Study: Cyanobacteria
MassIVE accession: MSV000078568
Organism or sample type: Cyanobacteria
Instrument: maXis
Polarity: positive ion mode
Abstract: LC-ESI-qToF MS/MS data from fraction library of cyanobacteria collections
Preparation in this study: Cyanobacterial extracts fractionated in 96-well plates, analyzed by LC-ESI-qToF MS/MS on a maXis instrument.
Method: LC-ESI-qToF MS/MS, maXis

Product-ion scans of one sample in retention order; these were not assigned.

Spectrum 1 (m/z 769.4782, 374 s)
mz,intensity
169.0960,7
226.9513,16
274.1054,7
315.1940,7
349.2490,7
493.1067,7
497.0163,8
497.1849,7
767.5371,10
769.4846,100

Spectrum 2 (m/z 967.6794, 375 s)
mz,intensity
172.1007,10
226.9585,20
253.2604,10
320.8828,11
398.9660,10
412.1423,11
850.7942,12
963.5410,11
965.5793,13
967.6851,100

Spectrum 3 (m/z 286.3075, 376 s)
mz,intensity
125.0941,6
135.1183,5
137.0335,5
157.0156,6
245.1751,5
257.1076,6
268.3056,8
284.1799,6
284.2932,41
286.3093,100

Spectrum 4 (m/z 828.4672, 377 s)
mz,intensity
226.9498,17
591.8938,15
623.3754,100
624.3817,62
764.5099,17
797.5115,18
798.5149,18
825.5473,22
826.5508,19
828.4731,77

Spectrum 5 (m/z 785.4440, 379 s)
mz,intensity
387.2507,9
475.3029,10
579.3504,100
579.4638,7
580.3563,33
581.3559,13
781.4907,14
781.5259,7
782.5124,9
785.4541,49

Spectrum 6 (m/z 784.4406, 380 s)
mz,intensity
408.9655,7
493.3238,8
579.3508,100
580.3518,51
611.3258,7
652.3854,6
750.5140,7
780.5162,14
781.5176,12
784.4449,78

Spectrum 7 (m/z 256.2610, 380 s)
mz,intensity
98.1064,2
131.9608,2
169.9850,2
196.0248,3
210.2205,2
214.9936,2
218.8860,2
235.9526,2
238.1402,3
256.2640,100

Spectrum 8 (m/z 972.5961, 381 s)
mz,intensity
226.9503,7
228.9503,7
242.9207,6
362.9224,6
552.8396,5
702.8705,6
783.4896,16
969.6132,7
969.6739,5
972.6023,100

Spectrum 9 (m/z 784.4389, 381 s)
mz,intensity
226.9463,13
387.2390,10
579.3474,100
580.3548,33
581.3585,23
651.3809,11
780.5168,18
781.5189,20
781.6318,10
784.4449,85

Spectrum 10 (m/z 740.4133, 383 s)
mz,intensity
158.9621,8
285.2398,11
403.2351,9
535.3234,100
536.3261,46
537.3325,9
736.4918,22
737.4987,24
738.4967,11
740.4235,97

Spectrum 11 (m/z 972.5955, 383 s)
mz,intensity
191.1795,11
226.9538,14
288.9305,10
362.9249,15
416.2457,11
750.1767,10
783.4811,11
885.5426,10
969.5870,12
972.6025,100

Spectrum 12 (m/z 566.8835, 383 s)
mz,intensity
145.1065,56
158.9638,68
226.9499,100
257.1871,54
285.0794,46
345.2447,46
362.9263,60
430.9033,56
446.3398,43
564.3584,50

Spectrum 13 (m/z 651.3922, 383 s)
mz,intensity
285.1701,7
311.1940,6
362.9274,9
578.5389,6
587.3265,6
616.4282,9
631.3228,7
648.4430,100
649.4492,68
651.3989,17

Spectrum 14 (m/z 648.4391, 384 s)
mz,intensity
174.1275,1
195.1400,1
200.1617,2
221.0761,1
242.9210,3
374.8844,1
379.9126,1
475.3096,1
522.4857,2
648.4460,100

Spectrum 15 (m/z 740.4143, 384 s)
mz,intensity
387.2440,13
535.3230,100
536.3259,42
537.3256,7
567.3010,16
709.4733,7
736.4949,12
737.5002,20
738.5076,9
740.4207,96

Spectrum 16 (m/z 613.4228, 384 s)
mz,intensity
325.2399,4
331.1754,4
336.9388,5
532.2652,4
556.4628,4
606.0112,4
606.1141,4
610.8904,5
611.4197,6
613.4276,100

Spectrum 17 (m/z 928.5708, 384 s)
mz,intensity
216.1414,5
218.1419,4
226.9517,10
518.8168,5
661.8177,6
713.4312,8
715.4636,4
739.4630,5
926.6146,11
928.5769,100

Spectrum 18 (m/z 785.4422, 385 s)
mz,intensity
226.9488,22
229.1101,11
495.2973,11
579.3475,100
580.3529,11
765.5030,11
766.5284,11
781.5179,16
782.4885,11
783.5047,13

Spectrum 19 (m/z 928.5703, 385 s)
mz,intensity
216.1402,6
217.1397,4
430.9071,3
634.8759,3
713.4521,6
714.4464,3
739.4598,3
924.6391,4
926.5329,4
928.5778,100

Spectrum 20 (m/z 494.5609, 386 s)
mz,intensity
226.9524,5
270.3202,3
288.9250,4
337.1285,4
368.4543,3
423.1924,3
427.9750,4
459.2928,4
490.1152,3
494.5639,100

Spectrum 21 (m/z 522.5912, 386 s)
mz,intensity
261.1273,5
270.3136,7
274.9135,4
277.2048,4
339.1448,4
443.3846,5
453.3508,5
519.8141,4
520.3245,5
522.5967,100

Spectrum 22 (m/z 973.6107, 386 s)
mz,intensity
226.9562,15
227.0303,8
254.1482,9
347.1365,8
363.0855,13
566.8978,9
841.4850,13
954.5815,10
971.5937,19
973.6234,100

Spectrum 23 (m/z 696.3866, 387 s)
mz,intensity
226.2453,7
226.9486,11
405.2594,8
491.2973,100
492.3004,19
493.3000,14
692.4631,19
693.4717,24
694.4745,7
696.3932,92

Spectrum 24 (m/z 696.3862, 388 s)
mz,intensity
226.9497,6
379.1846,4
491.2976,50
492.3055,22
492.8635,5
523.2667,5
692.4692,13
693.4771,10
694.4678,9
696.3934,100

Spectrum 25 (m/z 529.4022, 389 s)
mz,intensity
158.9665,9
166.0874,10
208.1311,9
226.9555,14
430.9170,10
437.4380,10
526.3804,29
527.3889,50
527.4763,9
529.4082,100

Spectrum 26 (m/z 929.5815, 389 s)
mz,intensity
201.1597,6
247.0571,6
320.8585,6
351.2271,6
388.8600,6
430.9261,7
456.8611,7
739.4512,7
925.6116,7
929.5953,100

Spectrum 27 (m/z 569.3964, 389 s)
mz,intensity
158.9624,15
162.0929,9
226.9525,26
294.9475,9
322.8756,8
362.9290,12
430.9120,9
430.9487,7
567.4468,9
569.4009,100

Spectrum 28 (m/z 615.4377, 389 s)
mz,intensity
136.9192,11
157.1003,9
161.0634,9
318.2403,9
332.3016,8
493.5275,10
586.3817,9
613.3585,9
613.4307,80
615.4442,100

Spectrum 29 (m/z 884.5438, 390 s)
mz,intensity
216.1407,6
217.1459,2
218.1362,2
226.9522,3
669.4200,3
670.4221,3
695.4370,7
881.6109,2
882.5916,2
884.5538,100

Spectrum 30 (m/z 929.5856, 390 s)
mz,intensity
103.0637,7
203.1034,8
214.1892,10
226.9534,9
259.1700,7
331.1269,7
505.2318,7
602.2305,7
728.8180,7
929.5934,100
